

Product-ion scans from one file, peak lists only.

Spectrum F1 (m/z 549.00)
Product m/z & intensity \\
41.0000 & 24 \\
43.0000 & 5 \\
44.0000 & 13 \\
45.0000 & 20 \\
55.0000 & 16 \\
56.0000 & 30 \\
57.0000 & 67 \\
73.0000 & 26 \\
74.0000 & 26 \\
75.0000 & 3 \\
83.0000 & 14 \\
100.0000 & 3 \\
101.0000 & 45 \\
102.0000 & 23 \\
128.0000 & 3 \\
129.0000 & 100 \\
130.0000 & 7 \\
157.0000 & 3 \\

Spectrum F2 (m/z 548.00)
Product m/z & intensity \\
41.0000 & 28 \\
43.0000 & 20 \\
51.0000 & 6 \\
55.0000 & 25 \\
56.0000 & 15 \\
57.0000 & 14 \\
69.0000 & 17 \\
70.0000 & 12 \\
73.0000 & 14 \\
77.0000 & 31 \\
79.0000 & 8 \\
83.0000 & 11 \\
97.0000 & 8 \\
105.0000 & 63 \\
122.0000 & 8 \\
123.0000 & 100 \\
124.0000 & 9 \\
147.0000 & 6 \\

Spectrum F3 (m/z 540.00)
Product m/z & intensity \\
41.0000 & 56 \\
43.0000 & 37 \\
51.0000 & 15 \\
55.0000 & 34 \\
56.0000 & 16 \\
57.0000 & 46 \\
69.0000 & 9 \\
70.0000 & 24 \\
71.0000 & 21 \\
76.0000 & 7 \\
83.0000 & 6 \\
104.0000 & 10 \\
113.0000 & 5 \\
149.0000 & 100 \\
150.0000 & 12 \\
167.0000 & 34 \\
193.0000 & 5 \\
207.0000 & 16 \\

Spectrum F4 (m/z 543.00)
Product m/z & intensity \\
41.0000 & 7 \\
43.0000 & 12 \\
44.0000 & 12 \\
57.0000 & 11 \\
75.0000 & 9 \\
89.0000 & 9 \\
91.0000 & 62 \\
96.0000 & 11 \\
117.0000 & 100 \\
119.0000 & 8 \\
129.0000 & 12 \\
130.0000 & 24 \\
131.0000 & 12 \\
133.0000 & 11 \\
191.0000 & 10 \\
207.0000 & 25 \\
208.0000 & 10 \\
209.0000 & 8 \\

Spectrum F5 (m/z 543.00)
Product m/z & intensity \\
41.0000 & 12 \\
42.0000 & 14 \\
43.0000 & 34 \\
45.0000 & 10 \\
49.0000 & 3 \\
55.0000 & 15 \\
57.0000 & 7 \\
59.0000 & 8 \\
60.0000 & 3 \\
61.0000 & 4 \\
69.0000 & 6 \\
71.0000 & 100 \\
72.0000 & 3 \\
74.0000 & 26 \\
75.0000 & 5 \\
77.0000 & 32 \\
84.0000 & 2 \\
87.0000 & 11 \\

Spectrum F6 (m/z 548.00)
Product m/z & intensity \\
45.0000 & 10 \\
56.0000 & 11 \\
73.0000 & 22 \\
75.0000 & 14 \\
77.0000 & 13 \\
91.0000 & 10 \\
103.0000 & 13 \\
121.0000 & 33 \\
133.0000 & 20 \\
191.0000 & 10 \\
193.0000 & 23 \\
207.0000 & 17 \\
249.0000 & 12 \\
251.0000 & 9 \\
265.0000 & 17 \\
281.0000 & 100 \\
282.0000 & 27 \\
283.0000 & 17 \\

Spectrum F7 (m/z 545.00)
Product m/z & intensity \\
41.0000 & 80 \\
42.0000 & 22 \\
55.0000 & 28 \\
56.0000 & 36 \\
57.0000 & 50 \\
58.0000 & 59 \\
67.0000 & 11 \\
68.0000 & 17 \\
69.0000 & 11 \\
70.0000 & 21 \\
82.0000 & 17 \\
84.0000 & 31 \\
86.0000 & 21 \\
112.0000 & 18 \\
140.0000 & 14 \\
168.0000 & 100 \\
169.0000 & 12 \\
210.0000 & 26 \\

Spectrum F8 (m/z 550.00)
Product m/z & intensity \\
41.0000 & 23 \\
43.0000 & 18 \\
50.0000 & 13 \\
51.0000 & 23 \\
55.0000 & 41 \\
57.0000 & 21 \\
67.0000 & 13 \\
69.0000 & 27 \\
70.0000 & 57 \\
75.0000 & 13 \\
76.0000 & 16 \\
79.0000 & 12 \\
81.0000 & 18 \\
83.0000 & 29 \\
85.0000 & 37 \\
102.0000 & 40 \\
128.0000 & 21 \\
129.0000 & 100 \\

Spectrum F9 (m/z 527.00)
Product m/z & intensity \\
41.0000 & 32 \\
43.0000 & 66 \\
45.0000 & 8 \\
53.0000 & 13 \\
57.0000 & 70 \\
63.0000 & 12 \\
65.0000 & 12 \\
69.0000 & 10 \\
71.0000 & 71 \\
72.0000 & 31 \\
81.0000 & 12 \\
85.0000 & 45 \\
114.0000 & 11 \\
115.0000 & 40 \\
139.0000 & 13 \\
141.0000 & 100 \\
142.0000 & 98 \\
143.0000 & 16 \\

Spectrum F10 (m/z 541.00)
Product m/z & intensity \\
41.0000 & 56 \\
43.0000 & 29 \\
55.0000 & 18 \\
57.0000 & 26 \\
67.0000 & 6 \\
69.0000 & 25 \\
71.0000 & 15 \\
77.0000 & 4 \\
79.0000 & 5 \\
81.0000 & 8 \\
85.0000 & 5 \\
91.0000 & 100 \\
92.0000 & 10 \\
93.0000 & 5 \\
104.0000 & 5 \\
105.0000 & 18 \\
119.0000 & 4 \\
147.0000 & 11 \\

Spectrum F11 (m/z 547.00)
Product m/z & intensity \\
42.0000 & 15 \\
51.0000 & 21 \\
55.0000 & 43 \\
58.0000 & 67 \\
59.0000 & 13 \\
63.0000 & 13 \\
67.0000 & 13 \\
70.0000 & 22 \\
76.0000 & 38 \\
95.0000 & 16 \\
97.0000 & 35 \\
99.0000 & 21 \\
118.0000 & 14 \\
126.0000 & 15 \\
152.0000 & 38 \\
153.0000 & 50 \\
154.0000 & 100 \\
163.0000 & 19 \\

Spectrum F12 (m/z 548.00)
Product m/z & intensity \\
40.0000 & 23 \\
41.0000 & 38 \\
43.0000 & 16 \\
55.0000 & 35 \\
56.0000 & 27 \\
57.0000 & 27 \\
70.0000 & 100 \\
71.0000 & 20 \\
83.0000 & 24 \\
84.0000 & 18 \\
96.0000 & 14 \\
104.0000 & 19 \\
112.0000 & 27 \\
121.0000 & 18 \\
149.0000 & 54 \\
167.0000 & 31 \\
207.0000 & 20 \\
208.0000 & 15 \\
